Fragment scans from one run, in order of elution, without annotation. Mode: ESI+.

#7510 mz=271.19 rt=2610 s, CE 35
130.03 30
183.41 34
196.25 77
229.57 77
230.24 97
239.12 63
250.13 42
254.33 47
255.29 42
259.04 100

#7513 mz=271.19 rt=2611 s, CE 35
212.50 18
226.18 27
230.05 9
231.08 17
238.88 15
252.05 12
253.26 100
254.21 14
256.24 10
271.26 58

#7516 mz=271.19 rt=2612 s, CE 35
172.47 32
211.26 100
227.38 39
231.07 62
235.07 67
239.30 62
249.28 41
250.62 46
252.98 40
271.17 48

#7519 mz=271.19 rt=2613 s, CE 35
145.07 29
226.54 28
229.10 24
231.10 32
238.87 22
241.40 82
252.44 21
253.14 55
254.14 46
271.24 100

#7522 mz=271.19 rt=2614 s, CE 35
130.15 34
177.00 14
199.53 22
213.16 17
215.42 31
217.04 16
225.38 33
239.06 45
253.20 100
254.39 28

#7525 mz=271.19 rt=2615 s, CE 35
140.95 19
158.11 28
215.34 28
225.31 37
228.73 18
229.92 28
238.89 47
252.42 50
253.16 100
271.28 65

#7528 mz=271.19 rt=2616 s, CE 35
85.14 28
211.14 24
212.05 20
226.19 28
227.02 23
230.99 23
239.29 44
240.41 16
253.18 100
271.04 51

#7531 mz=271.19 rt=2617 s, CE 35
146.77 10
160.12 14
215.34 29
225.48 12
230.69 22
238.56 27
239.17 100
252.44 42
253.30 93
254.03 16

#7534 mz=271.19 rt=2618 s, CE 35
109.08 14
150.15 26
191.32 24
207.64 26
212.75 16
239.24 21
240.08 42
241.46 14
253.12 100
254.28 47

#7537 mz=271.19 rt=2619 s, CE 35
88.07 34
160.38 34
188.60 19
215.04 25
227.47 34
229.00 24
234.21 100
239.16 58
252.34 29
253.06 35

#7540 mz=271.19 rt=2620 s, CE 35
158.24 27
174.37 19
183.38 19
217.36 34
225.05 26
226.19 27
239.18 100
253.14 87
257.22 48
271.37 56

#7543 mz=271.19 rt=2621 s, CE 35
180.84 22
211.20 38
213.09 31
213.91 19
227.01 34
232.30 18
239.14 96
242.16 72
253.25 100
254.38 34

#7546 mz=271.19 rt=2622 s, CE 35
214.05 51
228.86 85
229.75 86
230.70 69
234.26 100
239.05 55
248.51 39
252.21 41
253.11 81
271.36 45

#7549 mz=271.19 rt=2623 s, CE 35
102.44 17
171.22 37
200.32 24
220.17 28
230.28 34
233.11 17
239.07 26
253.26 100
259.78 38
271.08 47

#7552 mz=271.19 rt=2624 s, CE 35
201.16 18
226.29 47
226.96 21
239.03 76
242.36 22
253.10 71
254.28 45
257.28 23
258.97 31
271.32 100

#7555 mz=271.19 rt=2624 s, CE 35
102.12 31
151.23 16
167.15 47
176.24 18
215.50 27
225.26 33
226.45 62
239.21 73
253.13 89
271.40 100

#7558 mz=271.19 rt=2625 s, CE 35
206.10 22
215.53 20
224.96 20
226.83 25
230.18 20
231.03 20
239.17 88
253.21 90
254.18 100
255.25 20

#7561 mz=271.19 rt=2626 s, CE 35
101.94 20
131.14 10
211.58 19
214.34 12
230.22 11
231.03 15
239.11 30
242.14 11
253.16 51
271.35 100

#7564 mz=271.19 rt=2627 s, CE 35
102.19 28
159.23 28
227.24 28
229.17 27
235.37 45
250.58 22
252.76 100
253.67 32
254.41 24
271.12 84

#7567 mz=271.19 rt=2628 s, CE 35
88.00 14
130.49 12
142.07 22
165.17 18
226.27 11
229.26 39
230.76 35
239.08 24
253.19 100
259.58 71

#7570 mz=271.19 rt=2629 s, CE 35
88.21 38
157.13 20
211.19 25
214.25 34
225.33 43
230.93 14
239.22 31
252.52 29
253.39 100
271.53 42

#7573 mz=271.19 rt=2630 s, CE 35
161.29 32
171.08 13
227.28 14
230.08 32
239.47 26
252.30 16
253.04 83
254.01 100
261.13 23
271.22 63

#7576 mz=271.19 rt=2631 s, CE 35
116.16 11
121.14 24
130.23 28
140.95 6
211.63 27
227.30 9
229.90 14
239.51 8
252.84 45
271.16 100

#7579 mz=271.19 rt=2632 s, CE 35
111.04 21
131.19 48
210.70 18
215.31 67
226.16 20
227.42 30
228.45 21
239.20 100
240.19 44
253.25 84

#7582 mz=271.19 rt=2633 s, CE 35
155.05 9
203.46 22
209.35 7
211.02 12
226.81 42
229.32 8
239.31 44
252.96 100
253.83 44
271.31 59

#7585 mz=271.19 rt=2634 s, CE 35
151.15 37
157.93 70
211.12 84
225.88 79
227.32 52
229.45 29
230.86 63
239.12 51
253.48 100
271.27 46

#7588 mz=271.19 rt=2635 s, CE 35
147.05 30
154.13 54
157.11 21
227.30 28
229.42 100
239.29 44
249.67 29
253.01 73
254.20 39
271.24 19

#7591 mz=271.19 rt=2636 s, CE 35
83.37 18
217.26 28
224.72 21
226.43 19
227.11 34
230.98 77
239.21 26
251.89 22
253.23 100
271.29 72

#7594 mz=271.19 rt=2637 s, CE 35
88.26 28
93.74 24
201.19 60
226.23 33
230.25 37
231.01 23
239.34 76
253.16 100
254.56 62
271.26 78

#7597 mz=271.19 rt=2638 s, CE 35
130.32 15
147.02 11
196.13 10
224.97 26
228.14 16
239.31 100
240.35 18
253.26 52
258.64 12
271.34 24

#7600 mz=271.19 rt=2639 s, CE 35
128.82 25
147.17 32
195.23 45
206.49 27
225.03 24
227.08 41
230.24 100
239.18 37
253.28 59
271.19 44

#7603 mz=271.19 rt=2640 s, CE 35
130.20 21
153.09 9
211.32 34
230.04 64
231.39 9
233.91 25
240.42 29
252.18 11
253.09 51
271.32 100

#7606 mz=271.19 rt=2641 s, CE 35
157.28 18
157.94 7
183.15 9
225.11 37
227.23 11
240.16 16
250.32 24
253.25 100
255.25 9
270.83 11

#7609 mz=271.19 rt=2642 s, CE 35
116.07 24
156.93 12
211.57 39
227.30 12
230.11 22
231.09 44
239.38 68
253.20 100
254.27 26
271.37 75

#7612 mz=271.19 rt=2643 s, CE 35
85.37 100
92.83 71
102.26 39
135.06 54
184.61 34
226.39 54
229.75 48
238.87 34
255.14 46
271.09 69

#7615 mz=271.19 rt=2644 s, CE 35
211.07 22
227.24 19
234.48 17
236.26 15
243.06 32
244.59 23
251.39 24
253.28 100
253.92 14
271.35 21

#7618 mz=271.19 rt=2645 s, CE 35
155.05 18
170.26 13
173.40 21
226.24 57
226.89 41
231.06 22
239.07 20
252.51 57
253.31 100
271.17 44

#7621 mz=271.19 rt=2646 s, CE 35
147.04 24
151.23 41
174.94 20
197.02 25
214.08 15
227.42 38
229.36 30
252.72 100
253.39 33
271.30 39

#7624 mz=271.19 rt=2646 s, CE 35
121.11 29
183.41 41
184.02 18
227.60 27
229.26 16
230.48 81
239.29 49
253.19 55
262.28 28
271.16 100

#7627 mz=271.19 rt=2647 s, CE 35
193.21 28
211.17 21
228.19 24
234.09 27
235.40 20
239.13 100
248.20 47
252.07 92
253.06 65
271.17 46

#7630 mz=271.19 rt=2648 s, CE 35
122.97 46
183.22 30
213.33 43
215.37 41
230.90 100
239.16 55
250.24 74
252.92 70
253.98 57
271.42 55

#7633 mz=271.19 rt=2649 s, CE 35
111.13 25
211.50 33
230.06 28
231.06 25
233.14 100
236.30 19
239.25 45
247.93 21
253.16 19
271.29 41

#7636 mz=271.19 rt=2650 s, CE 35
147.14 31
224.19 18
225.24 26
230.02 36
234.99 25
236.19 22
239.21 28
253.19 100
255.38 74
271.20 41

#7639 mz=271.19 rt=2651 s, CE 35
96.10 62
96.93 68
212.19 89
216.19 42
225.36 96
230.27 55
231.14 59
253.29 100
254.19 57
255.39 91

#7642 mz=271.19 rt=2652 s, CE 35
211.23 31
216.14 21
227.56 55
234.27 24
239.19 100
240.10 32
247.91 51
253.39 58
261.34 21
270.89 29

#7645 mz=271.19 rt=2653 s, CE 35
158.06 40
181.13 26
208.23 23
229.97 26
234.59 37
240.21 40
252.46 37
253.20 100
259.66 71
271.35 29

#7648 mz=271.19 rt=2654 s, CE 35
112.15 79
193.08 54
196.14 23
213.22 22
214.11 34
230.76 98
239.08 100
253.22 20
254.33 46
271.12 94

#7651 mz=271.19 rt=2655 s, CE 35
116.20 33
186.54 45
193.24 30
227.29 27
234.06 19
239.30 40
252.09 24
253.14 100
254.13 40
271.10 47

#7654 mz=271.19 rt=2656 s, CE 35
150.07 20
158.24 39
186.27 39
202.11 57
227.14 21
230.15 69
239.21 22
252.47 29
253.19 100
271.30 53

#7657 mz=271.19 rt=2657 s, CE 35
81.03 32
127.29 30
214.37 17
225.15 92
231.15 52
239.32 28
253.29 73
254.44 38
261.14 66
271.43 100

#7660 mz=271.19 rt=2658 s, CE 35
172.15 18
211.16 14
214.27 28
227.28 62
233.96 23
235.59 27
239.16 100
251.78 35
253.27 32
271.21 84

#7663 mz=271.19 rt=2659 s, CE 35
135.04 53
201.29 52
211.16 72
226.28 51
227.50 39
239.24 100
243.14 39
252.27 77
253.20 60
254.29 41

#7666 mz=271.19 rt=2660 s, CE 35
100.16 20
130.25 23
135.30 38
157.26 32
227.33 49
231.01 33
239.04 48
253.00 76
255.13 26
271.29 100

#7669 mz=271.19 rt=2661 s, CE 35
83.23 27
135.22 35
211.07 71
215.39 55
228.23 54
230.97 91
241.17 26
247.81 53
253.50 91
271.21 100

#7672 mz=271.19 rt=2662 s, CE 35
127.02 31
191.81 9
200.31 20
227.18 19
230.46 31
231.09 22
239.13 17
253.35 98
254.36 11
271.19 100

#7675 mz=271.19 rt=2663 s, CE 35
147.39 15
186.15 29
212.15 27
225.05 14
227.09 20
228.19 24
239.08 40
252.41 100
253.27 37
254.35 23

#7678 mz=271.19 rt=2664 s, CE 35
131.32 45
195.27 34
213.97 19
227.15 63
239.28 53
251.34 25
252.64 70
253.34 91
254.16 96
271.41 100

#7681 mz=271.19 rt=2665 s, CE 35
211.22 23
225.25 44
227.33 29
230.83 58
233.02 23
234.31 23
239.35 100
252.01 67
253.24 40
271.20 95

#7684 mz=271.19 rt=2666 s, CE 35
87.97 25
147.15 27
214.39 35
227.10 75
235.31 27
239.18 82
249.15 27
253.12 99
255.09 24
271.29 100

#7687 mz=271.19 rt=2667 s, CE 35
88.21 28
158.21 26
171.22 17
203.41 13
210.97 26
235.78 18
239.27 15
253.29 100
261.41 34
271.36 30

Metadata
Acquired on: LTQ-FT (Thermo Fisher Scientific)
This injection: blank injection
Title: Lotus japonicus flower metabolite analysis
Accession: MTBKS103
